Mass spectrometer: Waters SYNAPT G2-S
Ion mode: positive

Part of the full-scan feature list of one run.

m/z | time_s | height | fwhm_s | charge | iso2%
805.5127 | 771 | 1.2e3 | 37 | - | -
842.5334 | 771 | 8.8e2 | 37 | - | -
829.0508 | 776 | 1.8e3 | 24 | - | -
819.5688 | 776 | 1.7e3 | 20 | - | -
831.5380 | 776 | 1.2e3 | 44 | - | -
793.5554 | 776 | 7.6e2 | 20 | - | -
765.4920 | 780 | 1.5e3 | 24 | - | -
762.4967 | 780 | 1.4e3 | 24 | - | -
123.0920 | 788 | 1.1e3 | 52 | - | -
794.5156 | 791 | 2.5e3 | 29 | - | -
229.1414 | 796 | 2.2e3 | 95 | - | -
790.6308 | 796 | 1.1e3 | 33 | - | -
835.5953 | 800 | 1.8e3 | 38 | - | -
138.9720 | 812 | 2.8e3 | 12 | - | -
359.1661 | 812 | 2.7e3 | 12 | - | -
163.9910 | 812 | 1.8e3 | 12 | - | -
109.9695 | 817 | 2.8e3 | 20 | - | -
154.9905 | 817 | 7.8e2 | 17 | - | -
183.9638 | 817 | 4.3e2 | 17 | - | -
213.8891 | 821 | 2.6e3 | 25 | - | -
184.8853 | 821 | 1.1e3 | 25 | - | -
116.9755 | 821 | 1.0e3 | 28 | - | -
156.8901 | 821 | 9.2e2 | 25 | - | -
192.8920 | 821 | 5.8e2 | 12 | - | -
347.8182 | 821 | 4.4e2 | 40 | - | -
215.8897 | 821 | 4.0e2 | 28 | - | -
104.9573 | 826 | 5.5e2 | 23 | - | -
363.7886 | 826 | 4.3e2 | 56 | - | -
323.8317 | 826 | 2.8e2 | 36 | - | -
258.8868 | 829 | 1.8e3 | 56 | - | -
135.9928 | 829 | 1.4e3 | 56 | - | -
194.1176 | 829 | 6.3e2 | 48 | - | -
173.0785 | 829 | 5.4e2 | 23 | - | -
185.8934 | 829 | 4.4e2 | 41 | - | -
129.9563 | 829 | 2.1e2 | 32 | - | -
172.9774 | 834 | 2.0e3 | 45 | - | -
217.8601 | 834 | 1.7e3 | 45 | - | -
295.8370 | 834 | 1.1e3 | 52 | - | -
136.4627 | 834 | 8.7e2 | 28 | - | -
219.8978 | 834 | 6.2e2 | 56 | - | -
282.2205 | 834 | 4.2e2 | 15 | - | -
224.9107 | 834 | 3.7e2 | 36 | - | -
225.9118 | 834 | 2.2e2 | 28 | - | -
303.8837 | 837 | 1.4e3 | 28 | - | -
237.9369 | 837 | 9.3e2 | 32 | - | -
102.0132 | 837 | 9.1e2 | 56 | - | -
408.7864 | 837 | 8.0e2 | 43 | - | -
145.9304 | 837 | 7.1e2 | 32 | - | -
248.3593 | 837 | 6.4e2 | 20 | - | -
112.9764 | 837 | 5.8e2 | 28 | - | -
149.9561 | 837 | 5.7e2 | 28 | - | -
110.9609 | 837 | 5.0e2 | 56 | - | -
253.8585 | 837 | 4.1e2 | 15 | - | -
284.3220 | 837 | 3.6e2 | 32 | - | -
234.3802 | 837 | 3.0e2 | 28 | - | -
329.8105 | 837 | 3.0e2 | 40 | - | -
231.9586 | 837 | 2.9e2 | 32 | - | -
144.9919 | 837 | 2.1e2 | 28 | - | -
275.8887 | 841 | 2.1e3 | 60 | - | -
218.8678 | 841 | 1.4e3 | 40 | - | -
173.8704 | 841 | 8.6e2 | 40 | - | -
174.8783 | 841 | 5.8e2 | 32 | - | -
409.7601 | 841 | 5.5e2 | 40 | - | -
226.3946 | 841 | 5.2e2 | 40 | - | -
130.0080 | 841 | 4.4e2 | 28 | - | -
127.4587 | 841 | 4.3e2 | 33 | - | -
373.8109 | 841 | 4.3e2 | 16 | - | -
232.8683 | 841 | 4.2e2 | 35 | - | -
180.4259 | 841 | 4.0e2 | 28 | - | -
264.3435 | 841 | 3.8e2 | 43 | - | -
370.8363 | 841 | 3.6e2 | 28 | - | -
259.8631 | 841 | 3.5e2 | 40 | - | -
201.4039 | 841 | 3.2e2 | 48 | - | -
368.8386 | 841 | 3.1e2 | 31 | - | -
262.3562 | 841 | 3.1e2 | 33 | - | -
309.8544 | 841 | 2.9e2 | 36 | - | -
152.4471 | 841 | 2.5e2 | 20 | - | -
443.7295 | 841 | 2.3e2 | 32 | - | -
328.8381 | 841 | 1.8e2 | 40 | - | -
209.9432 | 846 | 1.3e3 | 48 | - | -
172.8624 | 846 | 1.2e3 | 69 | - | -
210.4086 | 846 | 7.5e2 | 28 | - | -
240.3920 | 846 | 7.3e2 | 40 | 2 | -
273.8924 | 846 | 6.6e2 | 51 | - | -
171.4202 | 846 | 6.0e2 | 23 | - | -
160.9501 | 846 | 5.5e2 | 36 | - | -
408.8543 | 846 | 4.9e2 | 53 | - | -
278.3438 | 846 | 4.7e2 | 56 | - | -
151.9452 | 846 | 4.3e2 | 33 | - | -
263.8671 | 846 | 4.3e2 | 20 | - | -
288.9193 | 846 | 3.7e2 | 16 | - | -
276.8872 | 846 | 3.5e2 | 56 | - | -
212.8828 | 846 | 3.1e2 | 28 | - | -
216.8726 | 846 | 3.0e2 | 44 | - | -
157.8974 | 846 | 2.9e2 | 51 | - | -
160.9646 | 846 | 2.2e2 | 45 | - | -
279.8464 | 846 | 1.9e2 | 35 | - | -
187.4052 | 849 | 5.5e2 | 40 | - | -
174.9389 | 849 | 4.7e2 | 40 | - | -
298.8542 | 849 | 3.6e2 | 28 | - | -
235.8722 | 849 | 3.5e2 | 31 | - | -
256.8788 | 849 | 3.1e2 | 48 | - | -
235.3989 | 849 | 2.6e2 | 32 | - | -
202.8928 | 849 | 2.5e2 | 25 | - | -
263.8584 | 849 | 2.4e2 | 20 | - | -
216.9337 | 854 | 5.6e2 | 43 | - | -
251.9098 | 854 | 4.3e2 | 33 | - | -
325.8725 | 854 | 4.0e2 | 35 | - | -
211.9269 | 854 | 3.3e2 | 25 | - | -
239.8570 | 854 | 3.3e2 | 44 | - | -
288.8628 | 857 | 4.4e2 | 40 | - | -
280.8690 | 857 | 4.4e2 | 40 | - | -
136.4633 | 857 | 4.0e2 | 20 | - | -
225.8577 | 857 | 3.9e2 | 40 | - | -
308.8274 | 857 | 3.8e2 | 28 | - | -
308.8590 | 857 | 3.4e2 | 15 | - | -
313.8477 | 857 | 2.8e2 | 44 | - | -
276.8958 | 857 | 2.2e2 | 28 | - | -
168.9239 | 862 | 6.5e2 | 36 | - | -
230.8939 | 862 | 5.9e2 | 33 | - | -
322.8854 | 862 | 3.5e2 | 25 | - | -
270.9172 | 862 | 3.5e2 | 51 | - | -
219.4143 | 862 | 3.2e2 | 31 | - | -
238.9381 | 862 | 2.7e2 | 51 | - | -
335.8623 | 862 | 2.4e2 | 51 | - | -
166.9329 | 862 | 1.7e2 | 36 | - | -
248.8918 | 862 | 1.4e2 | 28 | - | -
461.7343 | 865 | 2.9e2 | 36 | - | -
199.9423 | 869 | 3.1e2 | 40 | - | -
189.9422 | 869 | 3.0e2 | 51 | - | -
234.3615 | 869 | 2.3e2 | 28 | - | -
352.7907 | 869 | 1.4e2 | 36 | - | -
